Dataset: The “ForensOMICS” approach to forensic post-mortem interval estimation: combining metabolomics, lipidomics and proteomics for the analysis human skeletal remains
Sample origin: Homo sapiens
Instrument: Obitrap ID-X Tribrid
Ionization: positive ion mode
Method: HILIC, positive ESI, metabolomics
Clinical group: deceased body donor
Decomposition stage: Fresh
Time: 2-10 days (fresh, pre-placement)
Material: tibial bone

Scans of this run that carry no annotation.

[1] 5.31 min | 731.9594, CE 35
87.0440:210 89.0598:999 100.8935:125 106.9108:108 110.0062:124 133.0863:744 177.1124:206 193.0207:115 284.1702:126 389.6982:134 440.1818:123 586.0574:136 669.0707:127

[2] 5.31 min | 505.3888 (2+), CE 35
114.0280:99 117.0905:166 125.3493:130 128.7654:110 129.7085:124 133.0852:999 145.7084:117 147.9924:120 160.3808:140 173.4541:344 173.4634:991 177.1112:369 177.6604:156 204.4122:164 221.1375:250 226.2915:151 226.8540:166 243.9463:141 245.7832:136 262.8011:156 362.2209:297 463.1125:157 608.3841:182

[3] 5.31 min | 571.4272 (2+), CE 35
110.9498:108 114.2207:105 117.0905:126 118.0940:123 118.2146:129 121.5449:112 124.8240:114 129.4482:106 133.0853:999 134.0886:186 135.3772:111 142.5914:111 148.1480:123 149.1543:125 173.4565:552 177.1113:798 207.1642:157 221.1369:225 221.6396:186 283.1749:184 319.8932:170 340.4629:189 363.7817:190 418.7481:178 428.7626:221 451.6184:169 497.8445:175 850.8315:184

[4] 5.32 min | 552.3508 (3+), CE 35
145.5741:84 154.4331:80 161.3838:89 173.4602:999 177.1113:303 183.9491:97 186.6746:79 200.1362:94 221.1369:192 232.4373:97 259.5652:88 283.1738:118 307.5141:109 312.2875:95 535.4548:442 702.6388:102 777.7025:135 846.3358:96 961.0464:103 1050.8009:125

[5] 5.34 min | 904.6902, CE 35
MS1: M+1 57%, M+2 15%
101.1329:583 105.8730:570 110.9154:605 116.1001:562 133.0852:740 155.1992:674 178.2186:667 315.0938:975 345.0388:799 370.7700:999 483.7734:989 606.5839:907 756.3701:952

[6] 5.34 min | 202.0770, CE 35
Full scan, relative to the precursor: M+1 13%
59.9294:30 133.9705:38 199.8976:31 202.0768:999

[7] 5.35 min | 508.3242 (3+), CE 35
131.2530:49 133.0853:167 134.4626:53 139.0750:51 149.8172:50 161.3474:56 173.4596:999 177.1113:61 178.7857:50 179.8452:47 186.7288:56 193.0159:59 203.1750:56 221.1376:63 239.1486:79 247.3794:53 315.3130:67 399.3725:73 410.1830:56 491.4293:328 600.3815:70 856.1755:72

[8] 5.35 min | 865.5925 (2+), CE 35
150.2951:67 163.9975:72 171.0086:72 173.4574:999 173.4671:213 247.4114:88 247.4818:80 258.6632:74 308.8689:84 542.3784:93 857.5866:87 1127.6434:86 1180.5201:86

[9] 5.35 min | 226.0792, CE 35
186.7870:538 201.8906:539 205.7617:524 205.7741:510 226.0791:999

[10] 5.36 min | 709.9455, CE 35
87.0439:233 87.8719:119 89.0599:999 133.0863:588 177.1121:168 199.1256:129 221.1393:168 367.1581:138 440.2069:173 484.6576:127 496.2701:164 562.5637:149 608.3912:177 664.4592:231 694.0921:130

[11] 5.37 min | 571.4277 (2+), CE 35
108.2622:92 113.1263:90 116.6803:105 118.3877:109 119.8530:107 120.2019:124 121.7250:121 121.7305:112 132.6327:123 133.0854:997 153.0347:137 153.7951:123 154.3228:130 172.8215:128 173.4541:576 173.4641:999 177.1114:545 178.8406:135 199.1250:248 201.0697:146 205.3709:149 229.6501:206 283.1760:231 298.6002:148 337.3867:160 341.3420:192 563.4136:235 939.0988:181 939.2111:182

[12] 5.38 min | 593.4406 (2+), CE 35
109.4856:44 113.0688:56 121.8811:49 126.0701:51 133.0853:183 134.0885:55 160.8531:62 173.4576:999 178.9166:65 198.1995:76 218.5806:68 250.1320:65 258.0015:73 566.7477:79 1005.8253:91 1022.1349:86 1045.5737:86

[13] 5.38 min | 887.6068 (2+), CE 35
143.1195:318 147.3372:760 147.3457:774 147.3542:999 147.3636:785 147.3723:585 147.3801:395 173.4577:815 173.4651:421 181.7896:388 183.5458:382 206.9309:453 213.3929:481 291.4352:416 353.9436:409 355.3169:432 464.2101:420 723.6060:506 1042.7977:526 1480.2123:500

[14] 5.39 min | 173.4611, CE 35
52.2558:326 56.1976:318 56.2189:313 60.4208:273 65.5487:353 84.5354:331 88.6273:326 90.4841:284 108.4346:361 162.7597:358 173.4594:999

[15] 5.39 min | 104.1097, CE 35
58.0648:186 59.0727:37 60.0805:549 104.1065:999

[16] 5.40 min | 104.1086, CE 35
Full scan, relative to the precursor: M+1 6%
58.0648:96 59.0727:25 60.0805:426 104.1065:999

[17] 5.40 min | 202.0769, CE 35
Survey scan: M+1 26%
86.8645:28 87.0631:49 90.9167:30 202.0770:999

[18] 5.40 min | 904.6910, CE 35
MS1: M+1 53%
95.0219:397 126.0731:441 133.0852:687 148.9374:572 159.8094:611 303.2684:650 339.7177:684 365.8958:678 570.4579:750 619.9599:671 687.2689:999

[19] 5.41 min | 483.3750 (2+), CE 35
102.3742:225 103.0474:240 120.0803:623 133.0854:999 137.9083:304 138.5715:360 147.3388:352 147.3500:437 147.3584:782 147.3688:539 147.3782:456 147.3882:423 147.4687:319 173.4584:788 177.1115:495 200.7327:376 205.3485:349 211.8335:406 221.1382:482 262.9776:378 266.0067:378 283.1737:473 541.8917:401 576.7731:426 630.4822:429 694.6113:457

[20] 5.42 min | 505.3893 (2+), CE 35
101.1340:55 102.9078:45 115.9941:63 117.0904:104 126.7407:67 130.5356:60 133.0853:456 133.9465:69 143.5000:70 150.2336:69 152.4258:72 173.4620:999 176.7956:79 177.1113:178 221.1368:135 275.7898:82 323.0706:81 362.0624:81 362.2213:184 450.4182:88 503.4229:85 591.3516:101 671.2148:98

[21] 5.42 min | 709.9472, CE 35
87.0440:244 89.0599:999 103.0040:131 128.9781:134 133.0862:494 163.1862:133 177.1123:153 340.9998:185 353.2769:145 355.9756:143 371.6628:132

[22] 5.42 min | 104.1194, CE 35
58.0649:244 59.0727:51 60.0805:999

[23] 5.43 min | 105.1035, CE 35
58.0648:205 59.0682:259 60.0805:828 61.0838:999

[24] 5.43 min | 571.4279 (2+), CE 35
107.2646:125 108.2484:92 108.4150:91 109.3871:93 123.2411:112 133.0854:953 135.3314:119 136.7544:119 143.6367:134 150.3878:127 173.4542:461 173.4636:999 177.1115:461 221.1378:320 243.3987:171 243.6525:161 264.2297:176 268.1531:144 284.1005:177 324.1108:154 446.3577:160 563.4139:217 575.7323:156 1061.4353:173

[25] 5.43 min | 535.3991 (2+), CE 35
104.6288:63 110.2197:74 112.0341:80 112.8792:67 115.2348:88 117.7885:84 118.8907:84 124.3456:84 130.0828:90 133.0852:198 152.5626:84 173.4536:310 173.4630:999 182.9084:88 254.7128:108 263.0388:98 299.0158:108 316.2321:115 336.8021:133 364.9385:110 384.8121:141 417.2483:112 471.7931:129 478.8745:121 489.8055:159 572.2394:144 630.5837:122 695.9299:132 703.8237:129

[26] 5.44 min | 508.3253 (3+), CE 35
129.1286:240 133.0854:709 147.7931:261 166.7233:275 173.4599:999 177.1116:343 212.0523:308 213.9251:354 237.2245:293 247.5901:309 261.7630:323 298.3179:300 346.1979:320 371.9115:353 478.0646:336 491.4297:931 495.0456:362 568.3088:379 629.2881:352 876.1213:364

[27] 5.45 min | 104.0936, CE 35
58.0648:294 59.0727:61 60.0805:999

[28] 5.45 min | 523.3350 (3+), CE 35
132.3570:224 133.0854:659 135.6078:195 150.3596:219 152.8230:201 169.6675:215 173.4596:999 177.1115:499 177.9540:220 197.5798:224 199.1242:298 200.4110:230 203.9673:248 216.9310:255 260.9897:233 265.9645:320 292.3719:310 327.6124:274 335.3260:260 443.5717:273 514.1877:283 1329.5164:309 1475.3894:307

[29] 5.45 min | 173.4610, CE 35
67.4235:78 73.1151:107 82.5497:87 87.6072:88 98.5607:76 106.0807:80 116.1642:100 145.2477:80 173.4590:999

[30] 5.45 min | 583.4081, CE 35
87.0438:335 89.0592:999 113.8402:359 130.0065:347 133.0854:578 258.9131:317 260.9627:290 353.2250:337

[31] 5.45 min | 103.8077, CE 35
58.0648:235 59.0727:54 60.0805:999

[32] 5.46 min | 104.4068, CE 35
58.0648:290 59.0727:60 60.0805:999

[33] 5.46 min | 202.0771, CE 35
73.6287:37 74.1611:36 122.2481:34 148.2981:35 173.4557:298 173.4653:214 202.0770:999

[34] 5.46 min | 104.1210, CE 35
58.0648:216 59.0726:57 60.0805:999

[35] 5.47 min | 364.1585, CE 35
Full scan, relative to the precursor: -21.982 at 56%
118.9428:44 195.8470:54 227.8565:52 346.1487:82 364.1586:999

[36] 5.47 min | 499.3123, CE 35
76.9762:837 100.0073:829 126.9877:820 214.7979:769 271.7795:834 398.8122:898 477.8986:999

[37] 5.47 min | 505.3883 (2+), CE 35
101.0356:56 107.4111:56 113.8915:62 115.8074:63 133.0852:428 143.2173:84 173.4562:999 173.4658:427 177.1112:164 182.0860:89 197.6645:81 198.0515:72 221.1376:99 225.7226:69 255.8830:100 264.7512:83 305.3782:87 362.2217:136 503.3056:136 787.1863:106

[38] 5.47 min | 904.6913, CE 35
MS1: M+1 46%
93.8951:402 94.9970:374 99.8760:504 99.9952:532 106.8721:547 133.0859:939 139.1523:535 147.9816:665 171.0607:673 241.0848:843 245.2300:740 261.9279:813 513.7394:884 738.3876:999

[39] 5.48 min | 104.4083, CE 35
58.0648:263 59.0726:69 60.0804:999

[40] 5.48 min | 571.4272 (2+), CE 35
115.3288:182 115.4620:163 117.0905:302 119.6773:141 120.4784:185 121.4955:172 125.8812:171 133.0852:992 133.6171:188 134.5969:162 140.8966:210 149.2497:242 150.5715:201 173.4560:999 173.4694:398 177.1109:594 221.1375:293 260.7886:237 277.0807:282 301.6024:250 350.4657:296 362.7894:277 412.9457:279 421.3228:251 422.3923:237 575.9258:250
